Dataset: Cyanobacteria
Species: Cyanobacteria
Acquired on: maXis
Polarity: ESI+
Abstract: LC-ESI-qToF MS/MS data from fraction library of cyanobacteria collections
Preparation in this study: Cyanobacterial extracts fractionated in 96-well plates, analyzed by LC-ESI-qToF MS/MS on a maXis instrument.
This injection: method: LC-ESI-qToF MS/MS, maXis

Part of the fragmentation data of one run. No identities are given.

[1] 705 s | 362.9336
91.020	6
133.152	4
159.041	53
227.061	100
227.136	5
228.062	9
360.398	7
361.282	5
361.322	14
361.416	6

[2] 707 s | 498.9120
93.113	10
159.038	16
184.976	8
198.253	6
213.207	8
227.061	100
228.079	9
276.295	10
295.085	6
296.081	7
297.319	8
363.106	8
364.110	7
415.386	6
455.335	7
456.385	7
456.560	6
457.057	8
459.152	5
495.542	9
495.798	10
496.531	7
496.544	6
497.064	6

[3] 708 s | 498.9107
130.049	9
159.041	17
165.168	9
187.159	11
200.925	11
204.178	10
206.969	8
227.062	100
228.064	11
229.062	15
229.281	7
252.993	7
257.043	10
293.105	8
295.078	17
302.248	10
350.314	10
363.097	30
389.033	7
428.488	8
431.121	6
431.131	6
459.175	6
495.574	6
495.802	6
496.080	9
496.114	15
496.563	6

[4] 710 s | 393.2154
159.041	100
167.113	39
177.170	37
186.993	38
194.985	34
198.899	38
227.058	43
327.233	38
327.392	48
333.369	37
350.985	50
391.344	23
391.380	66

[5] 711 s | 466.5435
130.051	49
135.070	56
142.131	57
159.039	67
227.061	100
241.181	49
295.085	50
319.316	54
402.484	64
428.442	50
463.467	50
463.506	67
464.004	62
464.037	58
464.294	54
464.532	68
464.731	78
466.547	42

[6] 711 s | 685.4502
130.049	8
139.138	10
159.037	9
215.209	10
227.058	7
227.088	8
237.191	8
279.328	8
281.311	9
322.022	8
433.418	10
461.553	8
480.341	8
487.562	9
495.591	8
597.627	9
598.795	8
609.692	8
639.749	9
643.238	10
661.789	8
681.896	11
682.463	9
682.713	11
682.903	15
683.498	8
683.691	8
683.761	100
683.887	6
685.441	10

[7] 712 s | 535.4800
137.163	47
217.226	60
227.057	44
228.068	57
254.001	39
265.308	46
289.361	47
301.124	40
318.939	51
329.148	47
329.972	37
334.104	37
431.464	51
432.453	42
438.522	38
461.481	41
469.167	46
469.546	36
472.035	39
520.569	46
532.611	82
532.727	94
533.121	100
533.542	42
533.598	34
533.611	54
533.705	49

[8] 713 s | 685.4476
117.111	13
151.104	14
159.042	12
170.129	13
229.057	11
283.264	16
309.384	12
371.344	11
429.299	13
481.489	14
510.553	12
531.697	11
537.160	13
543.745	11
619.365	12
650.717	12
654.786	12
675.429	11
681.890	26
682.887	20
683.761	100
683.904	26

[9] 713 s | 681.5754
94.088	50
107.138	42
115.140	35
159.037	45
213.140	35
227.061	38
249.295	33
254.004	34
295.259	42
305.304	42
343.395	36
376.085	37
401.362	34
401.410	32
431.117	26
495.505	50
542.998	31
547.614	30
551.593	32
552.584	32
569.173	30
604.165	31
609.776	37
613.639	45
614.634	32
662.951	33
663.767	100
663.819	27
664.749	34
678.765	39
678.824	42
679.821	27
680.036	33

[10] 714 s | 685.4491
123.139	8
175.212	9
177.096	8
213.216	8
214.261	11
227.060	23
257.085	8
266.085	8
312.977	8
325.223	10
334.384	9
363.099	20
499.129	9
522.845	10
547.177	8
547.363	8
547.605	10
549.774	8
573.575	8
613.617	10
617.794	12
626.799	8
665.761	11
680.701	8
681.888	19
682.385	12
682.809	8
682.892	20
683.652	10
683.763	100
683.838	18
683.910	11

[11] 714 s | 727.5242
101.070	5
108.140	5
119.141	11
195.210	4
208.197	5
219.040	5
227.058	4
451.951	5
539.386	4
659.614	4
661.115	5
681.812	5
683.797	6
685.765	100
686.769	68
687.777	18
688.778	7
725.860	11

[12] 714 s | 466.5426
124.002	59
130.051	59
182.986	55
223.235	68
227.060	100
266.096	49
283.311	51
369.253	55
371.340	64
399.459	55
427.487	54
450.703	55
463.454	50
463.518	72
464.002	96
464.519	59
464.753	41
466.546	73
